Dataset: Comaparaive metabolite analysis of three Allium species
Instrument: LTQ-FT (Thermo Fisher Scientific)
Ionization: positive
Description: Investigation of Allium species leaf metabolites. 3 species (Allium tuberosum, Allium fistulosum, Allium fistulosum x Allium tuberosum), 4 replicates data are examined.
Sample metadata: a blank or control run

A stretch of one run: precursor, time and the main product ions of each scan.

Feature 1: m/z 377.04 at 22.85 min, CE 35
308.04:34 308.98:100 336.07:1 360.97:4

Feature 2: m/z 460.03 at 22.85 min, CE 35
412.94:5 427.05:9 429.01:23 441.88:100 443.93:15 444.93:3

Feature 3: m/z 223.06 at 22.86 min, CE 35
207.07:100 208.99:7

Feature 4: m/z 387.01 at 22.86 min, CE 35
338.10:7 339.06:19 340.03:13 350.06:45 351.02:67 351.92:3 353.02:44 353.97:82 354.95:29 355.89:42 356.80:5 367.32:8 368.07:40 368.92:47 370.88:74 371.92:100 373.11:5 386.87:3

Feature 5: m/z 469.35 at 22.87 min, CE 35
264.11:23 303.10:18 320.14:26 321.21:62 338.05:17 353.08:60 354.02:29 408.93:36 410.16:17 413.01:34 422.75:34 425.12:29 426.08:18 439.03:57 450.99:49 452.95:97 453.96:100 454.98:89

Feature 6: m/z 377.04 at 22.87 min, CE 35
308.04:34 309.00:100 335.75:1 361.03:3

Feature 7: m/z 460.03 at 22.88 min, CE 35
413.01:4 426.95:9 428.92:21 441.93:100 443.97:15 444.88:2

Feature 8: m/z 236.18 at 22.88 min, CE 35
86.14:74 87.16:39 151.16:9 166.10:100 221.15:3

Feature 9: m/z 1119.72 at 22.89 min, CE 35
951.70:16 1019.27:100 1031.51:60

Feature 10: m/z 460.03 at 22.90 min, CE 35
412.92:5 426.99:9 429.06:21 441.88:100 443.95:16 444.99:3

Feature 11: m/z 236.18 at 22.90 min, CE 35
86.15:63 87.21:35 151.18:9 166.06:100 221.12:4

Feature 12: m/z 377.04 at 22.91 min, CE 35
307.99:37 308.97:100 360.96:2

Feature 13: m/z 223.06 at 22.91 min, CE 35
207.02:100 208.99:8

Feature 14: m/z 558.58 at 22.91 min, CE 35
456.48:10 461.83:9 462.44:77 463.18:3 465.50:9 466.17:6 471.06:11 471.79:100 497.11:5 497.99:5 503.39:23 509.50:9 526.77:3 528.85:3 537.48:6 543.73:17 546.48:11 547.22:19

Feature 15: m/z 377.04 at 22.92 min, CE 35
308.04:38 308.97:100 360.84:2

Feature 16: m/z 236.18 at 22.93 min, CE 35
86.14:59 87.23:34 151.22:9 166.08:100 221.21:4

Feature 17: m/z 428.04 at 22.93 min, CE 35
185.18:6 278.10:6 279.17:4 314.90:5 338.89:4 342.63:3 353.28:4 354.05:3 368.24:5 381.14:3 382.21:4 395.74:4 397.10:7 398.23:3 409.84:11 411.10:6 412.03:100 412.98:61

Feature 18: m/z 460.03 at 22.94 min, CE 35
412.98:5 427.09:9 428.96:22 441.87:100 443.95:15 445.02:3

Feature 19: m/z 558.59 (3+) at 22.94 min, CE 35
456.40:10 462.41:75 465.65:11 471.70:100 497.02:4 498.02:5 503.14:9 503.86:6 509.10:4 509.77:3 537.16:4 538.13:4 543.27:3 544.02:10 546.55:12 547.24:12 583.32:4 706.69:4

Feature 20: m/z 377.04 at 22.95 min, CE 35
307.98:33 308.99:100 361.02:2

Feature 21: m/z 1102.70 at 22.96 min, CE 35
339.17:7 485.42:22 486.36:16 487.16:7 607.34:8 608.29:7 647.29:20 648.41:24 665.19:65 666.30:100 834.12:5 835.40:5 857.21:4 892.27:14 893.42:11 989.05:6 1044.39:28 1084.52:42

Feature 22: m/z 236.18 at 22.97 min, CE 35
86.14:71 87.10:37 151.13:9 166.10:100 208.07:1 221.09:5

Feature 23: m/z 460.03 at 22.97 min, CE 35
412.94:5 427.04:8 429.05:22 441.89:100 443.87:15 444.88:2

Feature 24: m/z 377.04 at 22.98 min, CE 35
308.04:34 308.99:100 361.10:1

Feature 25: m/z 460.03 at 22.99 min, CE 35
413.00:5 427.05:10 428.94:21 441.92:100 443.93:16 444.98:2

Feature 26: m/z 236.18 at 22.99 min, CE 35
86.14:71 87.19:38 151.07:8 166.16:100 221.13:4

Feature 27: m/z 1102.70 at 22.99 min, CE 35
485.44:18 486.32:17 487.37:5 505.46:5 607.29:5 608.34:8 633.32:5 647.31:18 648.39:36 665.22:81 666.25:100 835.51:5 892.48:9 893.41:11 971.52:6 1043.31:5 1044.54:29 1084.68:44

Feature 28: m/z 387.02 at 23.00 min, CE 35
338.22:3 339.07:17 339.99:13 349.98:21 350.96:71 353.10:27 354.06:77 355.02:16 355.94:45 367.21:4 368.07:26 368.86:55 370.07:3 371.07:48 371.94:100 372.90:3 373.66:3 386.62:5

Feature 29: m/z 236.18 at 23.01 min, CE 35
86.11:59 87.17:36 151.09:8 166.17:100 221.19:4

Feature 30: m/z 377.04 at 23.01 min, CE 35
307.97:34 308.97:100 361.00:3

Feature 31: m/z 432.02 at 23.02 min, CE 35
284.25:1 344.18:1 348.39:2 361.02:2 367.66:2 384.92:4 386.04:2 388.98:1 396.30:4 399.08:61 400.04:73 405.63:2 413.10:45 414.23:67 415.10:100 416.02:92 417.17:2 422.65:5

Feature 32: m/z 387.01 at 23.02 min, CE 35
338.04:4 338.98:16 339.91:11 350.09:22 350.94:62 353.14:22 354.06:70 355.18:16 355.98:37 356.79:4 357.84:3 367.83:18 368.83:53 370.17:5 370.93:34 371.92:100 373.54:3 386.68:5

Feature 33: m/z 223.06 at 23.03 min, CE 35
207.01:100 209.07:7

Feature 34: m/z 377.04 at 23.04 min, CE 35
308.00:33 308.94:100 361.03:2

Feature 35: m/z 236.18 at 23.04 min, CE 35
86.12:66 87.12:36 151.14:8 166.05:100 220.99:3

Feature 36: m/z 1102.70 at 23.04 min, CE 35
339.25:4 485.38:17 486.30:17 504.31:6 505.23:6 515.44:4 608.41:7 632.37:6 647.26:21 648.36:34 665.25:69 666.36:100 834.37:4 892.53:11 893.41:8 971.42:4 1044.35:30 1084.56:53

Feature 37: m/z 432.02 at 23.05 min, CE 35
283.78:2 307.17:1 310.42:2 343.10:1 345.85:1 357.11:2 375.92:2 385.15:5 386.27:3 390.62:2 396.31:1 399.01:61 400.08:41 413.11:53 414.14:29 415.07:100 416.03:58 422.77:3

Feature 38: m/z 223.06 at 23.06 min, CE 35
152.14:1 207.09:100 209.03:7

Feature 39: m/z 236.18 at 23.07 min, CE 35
86.12:63 87.22:39 151.09:9 166.07:100 218.21:2 221.03:5

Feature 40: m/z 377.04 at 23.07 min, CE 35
307.98:32 308.95:100 336.11:1 361.09:3

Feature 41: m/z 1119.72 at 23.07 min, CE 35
621.15:52 648.32:42 848.07:28 925.26:68 1087.13:100 1100.41:18

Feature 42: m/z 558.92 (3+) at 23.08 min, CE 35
456.50:12 462.44:100 465.55:7 466.21:10 471.49:78 472.16:55 497.78:6 503.39:26 509.30:8 513.55:3 537.85:4 543.92:13 546.12:6 546.94:33 547.81:4 583.38:5 698.38:6 707.01:7

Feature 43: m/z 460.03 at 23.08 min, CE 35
413.00:6 426.99:9 428.94:27 441.92:100 443.91:18 444.98:2

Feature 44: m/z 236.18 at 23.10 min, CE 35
86.12:71 87.22:36 151.05:8 166.07:100 221.23:3

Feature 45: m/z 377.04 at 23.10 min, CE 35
308.08:42 308.96:100 360.93:2

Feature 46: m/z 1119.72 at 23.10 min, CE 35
665.44:43 679.76:11 908.17:11 956.12:42 1097.73:100 1107.83:24

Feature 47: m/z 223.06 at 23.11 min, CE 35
207.06:100 209.02:7

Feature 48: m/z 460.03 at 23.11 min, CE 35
412.96:5 427.01:9 429.02:20 441.89:100 443.90:16 444.87:2

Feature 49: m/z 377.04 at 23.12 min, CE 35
307.92:31 308.93:100 361.03:1

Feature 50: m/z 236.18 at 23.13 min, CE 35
86.12:67 87.12:39 151.08:8 166.11:100 221.11:4

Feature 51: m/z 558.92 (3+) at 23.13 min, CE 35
456.44:8 462.12:46 462.86:38 465.90:15 471.75:100 497.03:4 498.01:6 503.28:14 504.03:4 509.60:8 537.18:3 543.26:3 543.88:8 546.19:3 547.03:22 583.37:3 698.12:4 707.46:3

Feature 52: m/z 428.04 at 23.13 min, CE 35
185.18:5 205.90:2 268.27:2 278.21:2 279.30:2 368.16:3 373.10:2 381.52:2 383.83:4 386.94:2 395.91:4 397.21:6 409.18:5 410.09:8 411.04:12 411.99:100 413.01:45 414.71:4

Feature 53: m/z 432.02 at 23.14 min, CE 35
241.23:2 247.93:1 340.38:2 348.33:2 360.90:2 385.16:4 386.34:3 395.97:4 399.00:47 400.14:61 411.05:2 413.10:42 414.08:42 415.06:100 416.04:72 417.69:2 418.99:2 422.93:3

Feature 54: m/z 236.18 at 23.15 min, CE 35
86.13:57 87.15:34 151.14:10 166.06:100 207.92:1 218.17:1 221.11:4

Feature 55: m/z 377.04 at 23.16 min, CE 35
308.04:44 308.95:100 335.93:2 360.84:1

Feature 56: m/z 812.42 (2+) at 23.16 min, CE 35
666.21:11 667.09:19 680.25:34 681.06:72 723.27:13 723.96:13 736.76:50 737.40:100 738.00:77 789.13:42 794.20:14 802.74:12 1066.50:9 1164.75:8 1165.61:15 1166.62:19 1167.61:10 1223.60:9

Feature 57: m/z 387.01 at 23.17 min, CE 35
338.15:3 339.06:14 340.08:12 341.11:2 350.02:12 350.99:68 353.06:17 353.98:72 354.93:12 355.89:46 356.73:3 357.84:2 367.89:12 368.78:53 370.98:26 371.95:100 373.65:4

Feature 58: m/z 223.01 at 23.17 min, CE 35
152.17:1 207.03:100 208.98:8

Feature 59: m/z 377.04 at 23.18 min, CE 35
307.95:38 309.05:100 360.88:1

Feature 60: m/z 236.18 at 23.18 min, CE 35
86.13:67 87.18:34 151.14:8 166.07:100 221.20:4

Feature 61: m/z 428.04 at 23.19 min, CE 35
278.23:8 279.10:5 282.97:3 296.63:2 337.93:3 342.01:3 366.89:4 368.00:5 381.73:4 386.89:7 395.93:4 397.03:10 399.97:3 409.21:5 410.08:11 411.38:21 412.07:100 413.02:48

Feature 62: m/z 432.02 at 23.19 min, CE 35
294.09:2 337.03:1 351.87:1 385.30:1 396.18:2 399.04:53 400.16:31 413.11:43 414.28:28 415.04:100 415.92:40 416.87:2 417.56:1 422.96:3 424.11:2

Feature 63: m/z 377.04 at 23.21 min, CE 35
307.99:33 308.95:100 361.06:4

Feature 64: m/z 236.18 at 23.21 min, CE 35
86.15:73 87.23:40 151.13:8 166.16:100 218.09:1 221.18:4

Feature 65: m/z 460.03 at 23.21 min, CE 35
413.00:5 427.08:9 429.01:20 441.92:100 443.95:14 444.97:3

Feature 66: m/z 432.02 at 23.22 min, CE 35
318.94:2 385.20:3 386.06:2 387.82:2 391.14:2 395.89:3 399.05:49 400.07:65 404.42:3 405.71:2 413.02:43 414.07:40 415.01:100 415.96:93 417.02:2 418.26:2 422.71:5 423.75:2

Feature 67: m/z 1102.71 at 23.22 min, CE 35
485.39:14 486.31:15 487.29:8 504.23:6 505.31:6 607.27:10 608.36:8 647.30:31 648.31:21 665.29:95 666.34:100 892.19:13 893.37:11 971.65:6 989.05:8 1044.56:31 1084.19:22 1084.81:34

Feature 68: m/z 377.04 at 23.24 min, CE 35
308.00:31 309.02:100 361.07:2

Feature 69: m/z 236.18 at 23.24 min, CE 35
86.14:74 87.11:41 151.15:8 166.09:100 221.25:5

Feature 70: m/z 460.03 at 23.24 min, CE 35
412.92:4 427.02:8 429.01:20 441.87:100 443.88:16 444.97:2

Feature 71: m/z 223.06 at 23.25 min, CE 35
207.01:100 209.03:8

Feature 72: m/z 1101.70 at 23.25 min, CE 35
339.33:9 485.38:16 486.28:18 487.20:8 514.35:5 607.30:13 608.31:12 647.33:26 648.41:29 665.24:87 666.31:100 746.51:5 892.42:9 893.44:10 971.60:5 1043.86:6 1044.60:23 1084.57:52

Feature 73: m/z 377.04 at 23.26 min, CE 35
307.94:28 308.98:100 360.99:1

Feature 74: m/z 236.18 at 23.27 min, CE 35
86.14:71 87.17:38 151.09:9 166.11:100 221.25:4
